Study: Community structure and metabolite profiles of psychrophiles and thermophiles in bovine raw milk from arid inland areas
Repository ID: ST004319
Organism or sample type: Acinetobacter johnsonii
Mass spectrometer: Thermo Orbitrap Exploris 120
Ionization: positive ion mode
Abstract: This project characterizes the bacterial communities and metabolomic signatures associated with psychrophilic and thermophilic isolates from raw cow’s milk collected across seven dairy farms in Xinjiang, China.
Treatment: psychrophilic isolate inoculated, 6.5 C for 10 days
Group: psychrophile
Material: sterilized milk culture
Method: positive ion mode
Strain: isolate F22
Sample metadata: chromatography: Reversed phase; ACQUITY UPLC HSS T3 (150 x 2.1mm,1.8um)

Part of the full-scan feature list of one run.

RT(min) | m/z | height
3.70 | 310.541 | 3.9e4
3.71 | 399.593 | 1.3e5
3.71 | 245.137 | 6.1e4
3.71 | 365.248 | 5.3e4
3.71 | 223.155 | 1.5e5
3.71 | 380.595 | 5.2e4
3.71 | 323.216 | 5.2e4
3.71 | 281.939 | 4.4e4
3.71 | 413.934 | 3.8e4
3.72 | 267.181 | 3.7e5
3.72 | 374.580 | 3.3e5
3.72 | 491.797 | 1.7e5
3.72 | 289.163 | 1.7e5
3.72 | 248.223 | 1.5e5
3.72 | 446.240 | 1.4e5
3.72 | 561.867 | 7.0e4
3.72 | 284.208 | 6.9e4
3.72 | 186.149 | 5.3e4
3.72 | 620.397 | 3.8e4
3.72 | 281.437 | 3.2e5
3.72 | 643.418 | 1.4e5
3.73 | 310.702 | 7.2e4
3.73 | 358.223 | 5.5e4
3.73 | 365.213 | 8.7e4
3.73 | 238.663 | 6.5e4
3.73 | 324.213 | 5.1e4
3.73 | 689.513 | 3.7e4
3.74 | 561.365 | 1.2e5
3.74 | 689.312 | 3.7e4
3.74 | 387.226 | 4.0e4
3.74 | 415.255 | 1.1e5
3.74 | 437.237 | 7.5e4
3.74 | 584.883 | 5.8e4
3.74 | 299.534 | 3.9e4
3.74 | 308.866 | 3.9e4
3.74 | 288.858 | 3.9e4
3.75 | 292.945 | 9.3e4
3.76 | 130.159 | 1.7e5
3.77 | 603.343 | 2.3e5
3.77 | 403.930 | 1.1e5
3.77 | 102.034 | 1.8e5
3.77 | 699.408 | 1.3e5
3.77 | 404.599 | 3.6e4
3.78 | 356.208 | 1.5e5
3.79 | 332.201 | 1.8e5
3.79 | 711.408 | 9.2e4
3.79 | 372.221 | 2.7e5
3.79 | 497.797 | 8.4e4
3.79 | 291.195 | 5.5e4
3.79 | 303.450 | 1.4e5
3.79 | 743.434 | 8.0e4
3.79 | 378.580 | 6.2e4
3.79 | 446.261 | 4.5e4
3.80 | 605.392 | 9.2e4
3.80 | 307.208 | 4.4e4
3.80 | 567.868 | 3.7e4
3.80 | 513.811 | 2.3e5
3.80 | 154.042 | 1.4e5
3.80 | 156.039 | 3.9e4
3.81 | 303.200 | 1.8e5
3.81 | 317.197 | 1.1e5
3.81 | 346.876 | 4.2e4
3.81 | 422.594 | 4.9e4
3.82 | 437.269 | 8.7e4
3.82 | 404.265 | 8.4e4
3.82 | 303.701 | 5.5e4
3.82 | 271.061 | 4.4e4
3.82 | 284.437 | 4.2e4
3.83 | 328.455 | 1.2e5
3.83 | 459.282 | 9.0e4
3.83 | 317.448 | 7.6e4
3.83 | 481.264 | 6.4e4
3.83 | 437.604 | 6.3e4
3.83 | 535.824 | 4.9e4
3.83 | 317.699 | 3.8e4
3.84 | 328.203 | 2.7e5
3.84 | 655.400 | 6.4e4
3.84 | 111.117 | 2.2e5
3.84 | 357.552 | 9.5e4
3.84 | 996.603 | 6.7e4
3.84 | 491.797 | 5.4e4
3.85 | 460.256 | 2.3e5
3.85 | 183.092 | 1.3e5
3.85 | 328.705 | 5.9e4
3.85 | 655.902 | 4.9e4
3.86 | 328.234 | 7.1e4
3.86 | 357.886 | 6.5e4
3.86 | 311.207 | 6.2e4
3.87 | 314.176 | 5.0e4
3.87 | 333.189 | 4.0e4
3.87 | 592.336 | 3.6e4
3.88 | 320.952 | 1.2e5
3.88 | 490.287 | 5.1e4
3.88 | 339.210 | 4.0e4
3.89 | 427.600 | 5.9e4
3.89 | 267.181 | 5.2e4
3.89 | 220.110 | 4.1e4
3.89 | 320.701 | 1.7e5
3.89 | 237.170 | 1.0e5
3.89 | 640.395 | 7.1e4
3.89 | 210.111 | 5.6e4
3.89 | 188.129 | 5.3e4
3.90 | 170.118 | 1.8e5
3.90 | 347.548 | 1.1e5
3.90 | 503.308 | 8.6e4
3.90 | 525.290 | 6.0e4
3.90 | 284.208 | 4.2e4
3.90 | 259.152 | 1.5e5
3.90 | 520.819 | 4.7e4
3.92 | 372.221 | 4.0e5
3.92 | 427.266 | 7.2e4
3.92 | 324.077 | 5.1e4
3.92 | 117.091 | 3.0e5
3.92 | 166.144 | 8.6e4
3.92 | 743.434 | 5.4e4
3.92 | 331.708 | 3.8e4
3.93 | 178.123 | 6.3e4
3.93 | 194.176 | 4.1e4
3.93 | 475.327 | 3.9e4
3.93 | 453.345 | 3.7e4
3.93 | 534.314 | 4.5e4
3.94 | 345.900 | 1.4e5
3.94 | 238.108 | 1.0e5
3.94 | 260.090 | 6.1e4
3.94 | 220.098 | 5.6e4
3.94 | 350.208 | 7.6e4
3.94 | 518.347 | 6.7e4
3.94 | 504.283 | 4.5e4
3.94 | 230.141 | 4.4e4
3.95 | 564.361 | 3.3e5
3.95 | 174.149 | 6.4e4
3.95 | 547.335 | 5.6e4
3.95 | 569.317 | 4.6e4
3.95 | 112.018 | 2.3e5
3.95 | 258.098 | 5.1e4
3.96 | 394.234 | 8.4e4
3.96 | 345.241 | 7.0e4
3.96 | 128.107 | 4.1e4
3.96 | 372.260 | 4.1e4
3.96 | 331.225 | 4.0e4
3.97 | 292.028 | 4.7e4
3.97 | 356.712 | 3.9e4
3.98 | 112.018 | 2.2e5
3.98 | 259.381 | 6.9e4
3.98 | 314.176 | 5.7e4
3.99 | 380.887 | 1.0e5
3.99 | 416.250 | 5.5e4
3.99 | 608.387 | 2.1e5
3.99 | 570.827 | 5.7e4
3.99 | 613.343 | 3.6e4
4.00 | 591.360 | 4.0e4
4.00 | 281.197 | 1.6e5
4.01 | 303.179 | 9.8e4
4.02 | 428.229 | 6.9e4
4.02 | 295.197 | 6.7e4
4.02 | 159.965 | 4.9e4
4.03 | 192.103 | 3.7e4
4.03 | 652.413 | 1.3e5
4.03 | 308.878 | 8.0e4
4.04 | 298.091 | 2.2e5
4.04 | 258.098 | 1.2e5
4.04 | 359.484 | 5.2e4
4.04 | 462.813 | 3.7e4
4.04 | 416.286 | 3.6e4
4.05 | 258.980 | 1.9e5
4.05 | 379.229 | 8.1e4
4.05 | 213.103 | 6.5e4
4.06 | 376.758 | 2.0e5
4.06 | 460.277 | 5.7e4
4.06 | 752.508 | 4.5e4
4.06 | 235.155 | 3.9e4
4.06 | 237.170 | 1.9e5
4.06 | 460.256 | 1.6e5
4.06 | 259.152 | 9.7e4
4.06 | 254.197 | 3.7e4
4.06 | 362.760 | 3.6e4
4.07 | 430.962 | 1.3e5
4.07 | 357.237 | 8.1e4
4.07 | 340.210 | 4.5e4
4.07 | 348.724 | 6.2e4
4.08 | 281.786 | 5.8e4
4.08 | 696.439 | 4.1e4
4.08 | 199.127 | 6.6e4
4.09 | 363.239 | 1.3e5
4.09 | 106.065 | 6.2e4
4.09 | 383.912 | 4.2e4
4.09 | 323.473 | 2.7e5
4.09 | 259.181 | 1.8e5
4.09 | 354.745 | 7.9e4
4.09 | 315.817 | 6.7e4
4.09 | 325.223 | 6.4e4
4.09 | 405.275 | 5.0e4
4.09 | 690.467 | 4.2e4
4.09 | 370.491 | 4.1e4
4.09 | 347.629 | 3.9e4
4.09 | 296.594 | 3.5e4
4.10 | 267.785 | 2.9e5
4.10 | 379.250 | 1.2e5
4.10 | 290.792 | 9.6e4
4.10 | 351.981 | 9.3e4
4.10 | 345.486 | 8.7e4
4.10 | 375.768 | 7.7e4
4.10 | 251.176 | 6.1e4
4.10 | 173.118 | 6.0e4
4.10 | 646.441 | 5.5e4
4.10 | 370.737 | 5.3e4
4.10 | 740.469 | 3.9e4
4.10 | 347.205 | 3.6e4
4.10 | 334.731 | 3.6e5
4.10 | 323.724 | 2.5e5
4.10 | 334.982 | 1.9e5
4.10 | 268.187 | 1.6e5
4.10 | 362.988 | 1.4e5
4.10 | 324.622 | 1.0e5
4.10 | 431.296 | 8.9e4
4.10 | 724.968 | 8.6e4
4.10 | 109.102 | 8.2e4
4.10 | 352.232 | 7.7e4
4.11 | 667.952 | 3.0e5
4.11 | 195.088 | 2.9e5
4.11 | 445.637 | 2.8e5
4.11 | 155.107 | 1.1e5
4.11 | 342.250 | 4.7e4
4.11 | 468.973 | 3.8e4
4.11 | 362.223 | 3.8e4
4.11 | 270.519 | 3.6e4
4.11 | 153.078 | 1.1e5
4.11 | 324.421 | 9.1e4
4.11 | 296.795 | 3.9e4
4.12 | 334.480 | 3.7e5
4.12 | 217.070 | 9.5e4
4.12 | 460.313 | 7.3e4
4.12 | 284.187 | 6.3e4
4.12 | 316.017 | 3.6e4
4.12 | 567.365 | 9.6e4
4.12 | 603.343 | 6.1e4
4.13 | 401.263 | 1.1e5
4.13 | 185.115 | 7.0e4
4.13 | 392.750 | 4.4e4
4.14 | 725.470 | 8.4e4
4.14 | 645.939 | 6.9e4
4.14 | 519.356 | 5.3e4
4.14 | 267.986 | 2.4e5
4.15 | 290.592 | 1.1e5
4.15 | 528.320 | 6.4e4
4.15 | 290.993 | 5.4e4
4.15 | 429.237 | 1.4e5
4.15 | 173.079 | 7.3e4
4.15 | 236.105 | 6.3e4
4.15 | 276.791 | 6.3e4
4.15 | 345.737 | 6.2e4
4.15 | 260.103 | 3.9e4
4.15 | 394.268 | 3.6e4
4.16 | 238.121 | 2.0e5
4.16 | 469.329 | 1.1e5
4.16 | 423.277 | 9.4e4
4.16 | 414.763 | 4.0e4
4.16 | 483.648 | 7.0e4
4.16 | 276.591 | 7.0e4
4.16 | 689.965 | 4.7e4
4.16 | 540.365 | 4.6e4
4.17 | 281.987 | 4.1e4
4.17 | 650.398 | 3.7e4
4.17 | 298.223 | 6.4e4
4.17 | 281.197 | 5.8e4
4.17 | 460.647 | 4.5e4
4.17 | 352.483 | 3.7e4
4.18 | 321.223 | 7.2e4
4.18 | 483.983 | 6.5e4
4.18 | 303.179 | 3.8e4
4.18 | 672.411 | 3.7e4
4.18 | 182.191 | 3.5e5
4.18 | 445.290 | 8.4e4
4.18 | 268.387 | 4.7e4
4.18 | 335.232 | 4.6e4
4.18 | 436.776 | 3.9e4
4.19 | 694.424 | 3.6e4
4.20 | 467.303 | 9.3e4
4.21 | 540.031 | 5.8e4
4.21 | 241.205 | 5.6e4
4.22 | 228.233 | 7.3e4
4.23 | 489.316 | 8.7e4
4.23 | 125.096 | 5.3e4
4.24 | 300.279 | 3.1e5
4.24 | 469.329 | 1.9e5
4.24 | 251.186 | 1.2e5
4.24 | 244.216 | 8.1e4
4.24 | 113.071 | 4.7e4
4.24 | 131.082 | 4.5e4
4.25 | 273.168 | 2.3e5
4.25 | 511.329 | 6.0e4
4.25 | 140.082 | 4.4e4
4.25 | 111.092 | 4.2e4
4.26 | 200.522 | 1.6e5
4.26 | 262.239 | 4.2e4
4.26 | 533.342 | 1.1e5
4.26 | 405.526 | 4.1e4
4.27 | 485.314 | 4.8e4
4.28 | 485.360 | 6.4e4
4.28 | 555.355 | 6.7e4
4.28 | 313.178 | 5.1e4
4.28 | 280.192 | 4.1e4
4.28 | 295.212 | 4.0e4
4.29 | 577.369 | 8.0e4
4.29 | 179.093 | 3.9e4
4.31 | 253.110 | 1.7e5
4.31 | 262.181 | 1.1e5
4.31 | 521.314 | 7.2e4
4.31 | 599.382 | 6.1e4
4.31 | 425.303 | 4.2e4
4.31 | 174.186 | 1.4e5
4.31 | 254.108 | 1.1e5
4.33 | 109.102 | 2.9e5
4.33 | 621.395 | 4.7e4
4.35 | 234.134 | 8.0e4
4.35 | 255.064 | 4.5e4
4.35 | 287.989 | 3.6e4
4.36 | 262.239 | 3.8e5
4.36 | 228.233 | 1.8e5
4.36 | 317.033 | 8.0e4
4.36 | 334.036 | 7.5e4
4.36 | 374.245 | 3.9e4
4.36 | 173.082 | 2.0e5
4.36 | 249.171 | 4.1e4
4.37 | 168.030 | 7.1e4
4.37 | 499.330 | 5.0e4
4.37 | 528.207 | 4.6e4
4.37 | 182.045 | 3.3e5
4.37 | 234.207 | 4.0e4
4.37 | 196.061 | 3.9e4
4.37 | 811.944 | 3.8e4
4.38 | 487.329 | 2.6e5
4.39 | 216.197 | 6.9e4
4.39 | 302.021 | 5.2e4
4.39 | 306.265 | 7.8e4
4.39 | 220.109 | 5.0e4
4.39 | 508.327 | 3.8e4
4.40 | 493.652 | 4.0e4
4.40 | 415.279 | 3.7e4
4.40 | 302.212 | 1.6e5
4.40 | 251.186 | 1.1e5
4.40 | 284.059 | 6.0e4
4.41 | 537.678 | 3.6e4
4.43 | 358.260 | 5.3e4
4.43 | 574.288 | 4.5e4
4.44 | 459.306 | 4.0e4
4.44 | 811.543 | 3.7e4
4.44 | 567.029 | 3.6e4
4.45 | 185.115 | 3.0e5
4.45 | 179.118 | 6.5e4
4.45 | 200.202 | 4.4e4
4.45 | 219.139 | 1.5e5
4.45 | 107.071 | 3.9e4
4.45 | 179.107 | 3.8e4
4.46 | 163.133 | 1.3e5
4.46 | 304.286 | 4.9e4
4.46 | 558.309 | 1.8e5
4.46 | 312.239 | 4.4e4
4.47 | 902.048 | 6.0e4
4.47 | 295.213 | 4.1e4
4.48 | 261.134 | 9.8e4
4.48 | 317.195 | 4.4e4
4.48 | 811.743 | 4.0e4
4.48 | 197.118 | 3.9e4
4.48 | 283.116 | 2.3e5
4.48 | 198.150 | 1.1e5
4.48 | 344.133 | 7.2e4
4.48 | 290.124 | 4.4e4
4.48 | 278.161 | 4.2e4
4.48 | 316.017 | 3.5e4
4.49 | 285.555 | 1.6e5
4.49 | 446.306 | 5.5e4
4.49 | 901.491 | 4.6e4
4.49 | 427.828 | 9.2e4
4.50 | 270.879 | 5.5e4
4.50 | 324.822 | 5.3e4
4.51 | 517.340 | 9.7e4
4.51 | 322.240 | 6.6e4
4.51 | 734.470 | 6.9e4
4.52 | 177.128 | 1.3e5
4.52 | 315.616 | 6.0e4
4.52 | 347.228 | 5.0e4
4.52 | 580.312 | 4.9e4
4.52 | 257.137 | 4.0e4
4.52 | 919.830 | 4.5e4
4.53 | 507.262 | 8.4e4
4.53 | 501.309 | 5.1e4
4.53 | 235.134 | 3.5e4
4.53 | 901.601 | 5.2e4
4.53 | 221.175 | 4.6e4
4.54 | 251.126 | 3.7e4
4.54 | 243.157 | 1.3e5
4.54 | 265.189 | 4.6e4
4.55 | 243.207 | 5.7e4
4.55 | 330.178 | 5.4e4
4.55 | 331.176 | 4.2e4
4.55 | 572.346 | 6.0e4
4.56 | 447.333 | 1.5e5
4.56 | 309.228 | 1.2e5
4.56 | 331.210 | 1.2e5
